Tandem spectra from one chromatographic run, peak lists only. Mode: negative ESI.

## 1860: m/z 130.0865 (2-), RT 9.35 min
64.416 1
64.419 1
66.658 1
67.823 1
75.877 1
75.950 1
77.947 1
79.077 1
83.072 1
83.515 1
95.704 1
130.087 100
132.876 1
132.888 1

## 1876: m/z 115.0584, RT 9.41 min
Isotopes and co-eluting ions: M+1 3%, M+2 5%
58.937 1
67.037 1
75.901 1
75.925 1
75.942 1
75.959 1
82.881 1
82.982 1
82.987 1
91.081 1
107.881 1
115.059 100

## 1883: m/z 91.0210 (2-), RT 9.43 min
59.966 11
74.990 100
75.961 4
91.021 16
93.000 71

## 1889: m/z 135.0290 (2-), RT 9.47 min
59.013 8
71.013 5
72.992 10
75.008 100
89.023 3
117.018 10
135.029 81

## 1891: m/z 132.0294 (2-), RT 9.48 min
54.129 2
54.131 2
56.642 2
70.029 31
72.992 26
74.876 2
78.210 3
78.246 2
81.788 2
81.844 3
86.023 10
89.821 2
94.108 2
107.885 3
114.019 100
132.029 19

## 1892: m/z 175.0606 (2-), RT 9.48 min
74.023 1
85.065 30
101.071 3
113.060 22
113.070 4
115.039 62
131.071 6
132.066 1
145.061 23
154.644 1
157.050 10
175.060 100

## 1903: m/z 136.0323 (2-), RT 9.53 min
58.942 2
59.013 3
60.016 7
72.992 8
73.995 4
75.008 62
76.011 62
77.951 2
78.200 2
78.432 2
78.588 2
81.750 2
81.860 2
81.916 2
85.970 2
90.026 2
90.113 2
90.537 2
107.891 2
118.021 12
132.966 2
136.032 100

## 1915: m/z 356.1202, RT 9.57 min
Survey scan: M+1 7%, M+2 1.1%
75.008 14
135.029 100

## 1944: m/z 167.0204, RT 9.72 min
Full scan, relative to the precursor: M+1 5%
69.008 3
96.019 5
97.003 1
124.014 25
142.025 1
167.021 100

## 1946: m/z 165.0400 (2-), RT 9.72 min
57.033 2
59.013 7
71.012 3
72.992 4
75.008 48
85.028 1
87.007 2
101.023 2
129.018 4
147.029 14
147.044 3
165.040 100

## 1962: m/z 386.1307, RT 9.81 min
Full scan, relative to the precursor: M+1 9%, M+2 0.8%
75.008 11
147.029 2
165.040 100
300.351 5

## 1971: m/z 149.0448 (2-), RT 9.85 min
54.130 5
57.033 7
58.940 4
59.013 100
71.013 5
73.028 6
75.168 4
77.949 5
78.642 6
82.097 5
82.157 5
82.210 6
83.013 8
86.082 4
89.023 5
101.023 34
107.883 4
121.790 5
131.034 15
132.916 5
137.758 4
149.045 44

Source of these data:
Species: Homo sapiens
Instrument: Thermo Q Exactive HF hybrid Orbitrap
Clinical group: peanut allergic
Time: infancy
Material: feces
Run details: chromatography: HILIC; SeQuant ZIC-pHILIC (150 x 2.1 mm,5um); allergic infant: Allergic infant
Project: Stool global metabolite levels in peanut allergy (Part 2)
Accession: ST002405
